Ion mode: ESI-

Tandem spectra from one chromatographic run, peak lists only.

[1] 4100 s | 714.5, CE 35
MZ | intensity
279.2 | 100
255.2 | 42
277.1 | 30
452.2 | 24
280.3 | 16
278.2 | 7
453.3 | 6
256.2 | 5
476.2 | 3
554.1 | 3
459.1 | 2
460.2 | 2
480.3 | 1
670.3 | 1
434.3 | 1
458.2 | 1
667.0 | 1
478.2 | 1
668.0 | 1

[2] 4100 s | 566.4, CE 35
MZ | intensity
506.1 | 100
507.1 | 20
504.1 | 1

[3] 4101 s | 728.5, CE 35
MZ | intensity
267.2 | 100
281.2 | 50
478.2 | 18
268.3 | 13
710.0 | 11
282.2 | 10
659.3 | 8
295.2 | 7
660.3 | 5
253.1 | 5
479.1 | 5
658.6 | 4
681.2 | 4
668.1 | 3
464.2 | 3
711.3 | 3
661.4 | 2
591.8 | 2
590.8 | 2
460.3 | 2
682.5 | 1
241.0 | 1
296.2 | 1

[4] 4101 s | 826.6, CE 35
MZ | intensity
766.2 | 100
767.4 | 31
764.3 | 11
279.2 | 4
780.1 | 2
779.1 | 2
778.0 | 2
280.3 | 2
781.0 | 1
757.3 | 1

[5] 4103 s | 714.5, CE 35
MZ | intensity
279.2 | 100
255.2 | 43
277.3 | 33
452.2 | 21
280.3 | 14
278.4 | 7
256.2 | 6
453.3 | 4
434.3 | 3
554.2 | 2
459.3 | 2
668.5 | 2
480.3 | 2
460.3 | 1
391.1 | 1
646.2 | 1
476.2 | 1
458.2 | 1
261.4 | 1
241.1 | 1
392.5 | 1

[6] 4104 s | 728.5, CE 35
MZ | intensity
267.2 | 100
281.2 | 43
478.2 | 17
268.2 | 12
659.2 | 10
295.3 | 9
660.2 | 8
710.1 | 7
253.3 | 6
282.3 | 6
668.0 | 5
711.3 | 5
479.3 | 4
661.1 | 4
460.1 | 4
464.3 | 3
709.3 | 2
681.7 | 2
296.1 | 2
554.4 | 2
667.1 | 1
461.4 | 1

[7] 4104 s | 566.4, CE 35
MZ | intensity
506.2 | 100
507.2 | 20
504.2 | 1

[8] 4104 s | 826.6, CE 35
MZ | intensity
766.3 | 100
767.3 | 27
764.3 | 10
779.2 | 4
279.2 | 3
778.2 | 2
780.3 | 2
280.3 | 2

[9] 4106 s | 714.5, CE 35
MZ | intensity
279.2 | 100
255.2 | 45
277.2 | 29
452.2 | 23
280.2 | 16
278.3 | 11
256.2 | 7
453.2 | 5
459.3 | 4
434.4 | 3
554.4 | 3
668.1 | 3
460.1 | 2
392.2 | 2
480.3 | 2
476.3 | 2
458.1 | 1
652.2 | 1
667.3 | 1

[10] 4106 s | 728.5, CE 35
MZ | intensity
267.2 | 100
281.2 | 48
478.2 | 15
268.2 | 14
659.2 | 14
282.3 | 10
660.2 | 8
295.4 | 7
709.9 | 6
253.1 | 5
479.2 | 4
464.3 | 3
668.1 | 3
710.9 | 3
492.2 | 3
661.2 | 3
554.4 | 2
460.1 | 2
667.2 | 2
711.5 | 2
681.9 | 2
590.6 | 1
465.2 | 1

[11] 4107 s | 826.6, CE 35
MZ | intensity
766.3 | 100
767.3 | 26
764.3 | 12
778.2 | 5
779.2 | 4
279.2 | 3
780.3 | 3
781.3 | 1

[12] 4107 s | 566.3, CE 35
MZ | intensity
506.2 | 100
507.2 | 24
504.1 | 2
